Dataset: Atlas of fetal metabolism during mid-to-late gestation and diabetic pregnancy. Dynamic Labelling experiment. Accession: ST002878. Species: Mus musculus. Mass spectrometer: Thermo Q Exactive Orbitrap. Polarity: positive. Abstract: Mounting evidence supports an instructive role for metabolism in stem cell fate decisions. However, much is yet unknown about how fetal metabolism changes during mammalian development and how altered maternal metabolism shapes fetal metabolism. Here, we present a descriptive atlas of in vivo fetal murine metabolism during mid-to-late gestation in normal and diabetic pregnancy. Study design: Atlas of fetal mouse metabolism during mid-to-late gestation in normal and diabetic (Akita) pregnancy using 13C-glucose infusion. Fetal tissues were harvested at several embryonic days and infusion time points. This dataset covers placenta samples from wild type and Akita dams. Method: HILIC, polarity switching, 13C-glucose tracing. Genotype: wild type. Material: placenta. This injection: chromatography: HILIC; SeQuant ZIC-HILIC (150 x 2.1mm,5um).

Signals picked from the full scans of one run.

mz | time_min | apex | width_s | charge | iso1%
274.943 | 11.50 | 1.1e4 | 59 | - | -
221.158 | 11.50 | 1.0e4 | 17 | - | -
236.159 | 11.50 | 1.0e4 | 13 | - | -
244.932 | 11.50 | 1.0e4 | 56 | - | -
351.936 | 11.50 | 1.0e4 | 43 | - | -
242.907 | 11.50 | 9.3e3 | 66 | - | -
278.902 | 11.50 | 9.1e3 | 46 | - | -
355.133 | 11.50 | 8.7e3 | 13 | - | -
462.246 | 11.50 | 8.5e3 | 16 | - | -
216.142 | 11.50 | 8.4e3 | 17 | - | -
319.160 | 11.50 | 8.0e3 | 20 | - | -
133.125 | 11.50 | 8.0e3 | 13 | - | -
273.142 | 11.50 | 7.8e3 | 13 | - | -
400.886 | 11.50 | 7.7e3 | 46 | - | -
246.921 | 11.50 | 6.7e3 | 63 | - | -
218.936 | 11.50 | 6.6e3 | 46 | - | -
313.982 | 11.50 | 6.4e3 | 63 | - | -
216.122 | 11.50 | 6.3e3 | 16 | - | -
252.024 | 11.50 | 6.3e3 | 27 | - | -
335.157 | 11.50 | 6.1e3 | 43 | - | -
402.875 | 11.50 | 5.7e3 | 63 | - | -
135.080 | 11.50 | 5.6e3 | 69 | - | -
293.933 | 11.50 | 5.6e3 | 50 | - | -
274.993 | 11.50 | 4.7e3 | 23 | - | -
206.089 | 11.50 | 4.3e3 | 23 | - | -
195.138 | 11.50 | 3.9e3 | 30 | - | -
338.907 | 11.50 | 3.5e3 | 20 | - | -
200.128 | 11.50 | 3.5e3 | 23 | - | -
147.076 | 11.55 | 6.6e4 | 20 | 1 | 15
126.022 | 11.55 | 5.7e4 | 20 | - | -
95.086 | 11.55 | 4.5e4 | 309 | - | -
204.123 | 11.55 | 3.7e4 | 23 | - | -
146.117 | 11.55 | 1.8e4 | 23 | - | -
169.986 | 11.55 | 1.3e4 | 20 | - | -
203.052 | 11.55 | 9.3e3 | 20 | - | -
352.920 | 11.55 | 9.2e3 | 53 | - | -
118.061 | 11.55 | 8.9e3 | 72 | - | -
202.068 | 11.55 | 8.8e3 | 30 | - | -
168.946 | 11.55 | 8.2e3 | 46 | - | -
215.076 | 11.55 | 7.1e3 | 50 | - | -
297.960 | 11.55 | 6.7e3 | 46 | - | -
197.017 | 11.55 | 6.4e3 | 69 | - | -
117.960 | 11.55 | 6.0e3 | 113 | - | -
174.001 | 11.55 | 5.7e3 | 66 | - | -
100.087 | 11.55 | 5.5e3 | 69 | - | -
296.051 | 11.55 | 4.6e3 | 30 | - | -
87.056 | 11.55 | 4.4e3 | 56 | - | -
277.094 | 11.55 | 3.7e3 | 27 | - | -
523.997 | 11.61 | 5.8e4 | 17 | - | -
545.979 | 11.61 | 2.3e4 | 14 | - | -
261.120 | 11.61 | 1.8e4 | 73 | - | -
567.960 | 11.61 | 1.0e4 | 14 | - | -
257.967 | 11.61 | 7.4e3 | 66 | - | -
234.917 | 11.61 | 7.2e3 | 43 | - | -
421.172 | 11.61 | 6.0e3 | 46 | - | -
296.925 | 11.61 | 5.6e3 | 37 | - | -
153.066 | 11.61 | 5.1e3 | 46 | - | -
168.102 | 11.61 | 3.3e3 | 20 | - | -
341.002 | 11.67 | 1.4e4 | 14 | - | -
100.040 | 11.67 | 9.4e3 | 150 | - | -
316.187 | 11.67 | 8.9e3 | 63 | - | -
322.909 | 11.67 | 7.5e3 | 59 | - | -
112.076 | 11.72 | 1.7e4 | 43 | - | -
260.171 | 11.72 | 1.2e4 | 13 | - | -
256.983 | 11.72 | 6.0e3 | 66 | - | -
169.122 | 11.72 | 4.7e3 | 30 | - | -
72.081 | 11.78 | 3.0e4 | 33 | - | -
204.134 | 11.78 | 1.9e4 | 16 | - | -
320.217 | 11.78 | 1.2e4 | 30 | - | -
123.594 | 11.78 | 1.1e4 | 16 | - | -
144.993 | 11.78 | 8.7e3 | 307 | - | -
242.157 | 11.78 | 6.2e3 | 63 | - | -
347.142 | 11.83 | 6.3e4 | 20 | 1 | 14
487.212 | 11.83 | 4.4e4 | 16 | - | -
247.178 | 11.83 | 1.7e4 | 13 | - | -
112.108 | 11.83 | 1.5e4 | 105 | - | -
369.123 | 11.83 | 9.9e3 | 13 | - | -
212.075 | 11.83 | 9.3e3 | 26 | - | -
367.030 | 11.83 | 5.6e3 | 16 | - | -
89.071 | 11.83 | 4.6e3 | 248 | - | -
118.069 | 11.83 | 4.3e3 | 37 | - | -
148.110 | 11.89 | 1.0e5 | 19 | - | -
207.050 | 11.89 | 6.3e4 | 19 | - | -
293.217 | 11.89 | 6.3e4 | 16 | - | -
191.102 | 11.89 | 5.7e4 | 16 | - | -
212.081 | 11.89 | 4.1e4 | 23 | - | -
499.079 | 11.89 | 3.9e4 | 10 | - | -
413.163 | 11.89 | 2.8e4 | 16 | - | -
311.035 | 11.89 | 2.7e4 | 19 | - | -
273.068 | 11.89 | 2.4e4 | 19 | - | -
509.194 | 11.89 | 2.1e4 | 16 | - | -
289.053 | 11.89 | 2.1e4 | 19 | - | -
111.092 | 11.89 | 1.8e4 | 23 | - | -
152.068 | 11.89 | 1.3e4 | 19 | - | -
399.156 | 11.89 | 1.3e4 | 19 | - | -
113.060 | 11.89 | 1.2e4 | 46 | - | -
173.109 | 11.89 | 1.1e4 | 23 | - | -
469.014 | 11.89 | 1.0e4 | 26 | - | -
575.265 | 11.89 | 8.4e3 | 16 | - | -
307.050 | 11.89 | 8.0e3 | 16 | - | -
570.250 | 11.89 | 7.4e3 | 13 | - | -
416.027 | 11.89 | 7.0e3 | 39 | - | -
389.011 | 11.89 | 6.5e3 | 23 | - | -
113.119 | 11.89 | 6.3e3 | 108 | - | -
275.207 | 11.89 | 6.3e3 | 16 | - | -
206.067 | 11.89 | 6.0e3 | 98 | - | -
139.123 | 11.89 | 5.9e3 | 145 | - | -
152.107 | 11.89 | 5.3e3 | 16 | - | -
277.179 | 11.89 | 5.1e3 | 46 | - | -
125.060 | 11.89 | 5.1e3 | 82 | - | -
158.922 | 11.89 | 4.9e3 | 26 | - | -
147.119 | 11.94 | 8.1e4 | 16 | - | -
185.068 | 11.94 | 7.8e4 | 16 | - | -
212.105 | 11.94 | 7.6e4 | 92 | - | -
147.117 | 11.94 | 6.5e4 | 16 | - | -
213.094 | 11.94 | 6.1e4 | 30 | - | -
101.108 | 11.94 | 5.8e4 | 19 | - | -
112.076 | 11.94 | 5.7e4 | 19 | - | -
527.250 | 11.94 | 5.3e4 | 16 | 1 | 22
130.091 | 11.94 | 5.3e4 | 19 | - | -
85.085 | 11.94 | 5.0e4 | 19 | - | -
402.163 | 11.94 | 3.9e4 | 19 | - | -
130.090 | 11.94 | 3.9e4 | 20 | - | -
315.199 | 11.94 | 3.9e4 | 16 | - | -
423.182 | 11.94 | 3.9e4 | 23 | - | -
147.120 | 11.94 | 3.1e4 | 19 | - | -
131.083 | 11.94 | 3.1e4 | 19 | - | -
375.137 | 11.94 | 2.2e4 | 13 | - | -
130.093 | 11.94 | 2.0e4 | 19 | - | -
435.145 | 11.94 | 1.6e4 | 13 | - | -
354.035 | 11.94 | 1.4e4 | 102 | - | -
225.090 | 11.94 | 1.4e4 | 19 | - | -
479.122 | 11.94 | 1.3e4 | 19 | - | -
351.045 | 11.94 | 1.3e4 | 23 | - | -
130.079 | 11.94 | 1.2e4 | 20 | - | -
170.092 | 11.94 | 1.1e4 | 19 | - | -
147.123 | 11.94 | 1.1e4 | 16 | - | -
189.081 | 11.94 | 1.1e4 | 16 | - | -
369.055 | 11.94 | 1.1e4 | 16 | - | -
285.069 | 11.94 | 8.7e3 | 23 | - | -
714.891 | 11.94 | 8.5e3 | 30 | - | -
85.065 | 11.94 | 8.4e3 | 19 | - | -
80.050 | 11.94 | 7.5e3 | 459 | - | -
199.144 | 11.94 | 7.5e3 | 657 | - | -
263.082 | 11.94 | 7.2e3 | 79 | - | -
714.807 | 11.94 | 7.1e3 | 36 | - | -
445.119 | 11.94 | 6.5e3 | 113 | - | -
197.153 | 11.94 | 6.4e3 | 16 | - | -
183.138 | 11.94 | 5.3e3 | 53 | - | -
258.109 | 11.99 | 7.4e4 | 17 | - | -
174.124 | 11.99 | 3.5e4 | 16 | - | -
236.072 | 11.99 | 2.8e4 | 361 | - | -
363.046 | 11.99 | 2.4e4 | 29 | - | -
385.028 | 11.99 | 1.8e4 | 26 | - | -
553.114 | 11.99 | 1.0e4 | 16 | - | -
502.996 | 11.99 | 8.7e3 | 23 | - | -
247.042 | 11.99 | 8.3e3 | 29 | - | -
267.058 | 11.99 | 7.4e3 | 19 | - | -
110.097 | 11.99 | 6.7e3 | 102 | - | -
200.164 | 11.99 | 6.0e3 | 40 | - | -
88.076 | 12.05 | 1.0e5 | 13 | 1 | 7
231.069 | 12.05 | 5.4e4 | 32 | - | -
481.015 | 12.05 | 9.6e3 | 23 | - | -
133.101 | 12.05 | 4.4e3 | 16 | - | -
297.040 | 12.10 | 1.3e4 | 36 | - | -
536.163 | 12.10 | 5.2e3 | 654 | - | -
185.990 | 12.16 | 8.0e3 | 16 | - | -
81.017 | 12.21 | 6.8e4 | 377 | - | -
72.081 | 12.21 | 4.0e4 | 20 | - | -
70.065 | 12.21 | 1.6e4 | 10 | - | -
190.050 | 12.21 | 7.9e3 | 198 | - | -
180.904 | 12.26 | 8.1e3 | 97 | - | -
181.122 | 12.26 | 7.4e3 | 77 | - | -
180.101 | 12.26 | 7.4e3 | 80 | - | -
151.050 | 12.26 | 7.0e3 | 203 | - | -
152.107 | 12.26 | 5.6e3 | 87 | - | -
140.107 | 12.26 | 5.5e3 | 164 | - | -
302.916 | 12.26 | 5.1e3 | 107 | - | -
229.199 | 12.26 | 5.0e3 | 117 | - | -
395.918 | 12.26 | 4.2e3 | 70 | - | -
171.102 | 12.26 | 4.2e3 | 20 | - | -
286.273 | 12.26 | 4.1e3 | 43 | - | -
93.070 | 12.26 | 3.6e3 | 16 | - | -
219.082 | 12.32 | 1.0e5 | 17 | - | -
157.108 | 12.32 | 4.9e4 | 23 | - | -
164.930 | 12.32 | 4.3e4 | 191 | - | -
179.090 | 12.32 | 4.0e4 | 17 | - | -
178.129 | 12.32 | 3.9e4 | 23 | - | -
114.103 | 12.32 | 2.7e4 | 23 | - | -
213.074 | 12.32 | 2.4e4 | 17 | - | -
219.108 | 12.32 | 2.2e4 | 17 | - | -
253.096 | 12.32 | 2.0e4 | 20 | - | -
235.056 | 12.32 | 1.5e4 | 17 | - | -
180.074 | 12.32 | 1.3e4 | 14 | - | -
259.075 | 12.32 | 1.1e4 | 14 | - | -
113.109 | 12.32 | 1.1e4 | 87 | - | -
462.145 | 12.32 | 9.7e3 | 170 | - | -
131.129 | 12.32 | 8.8e3 | 17 | - | -
117.960 | 12.32 | 8.0e3 | 70 | - | -
159.076 | 12.32 | 6.4e3 | 66 | - | -
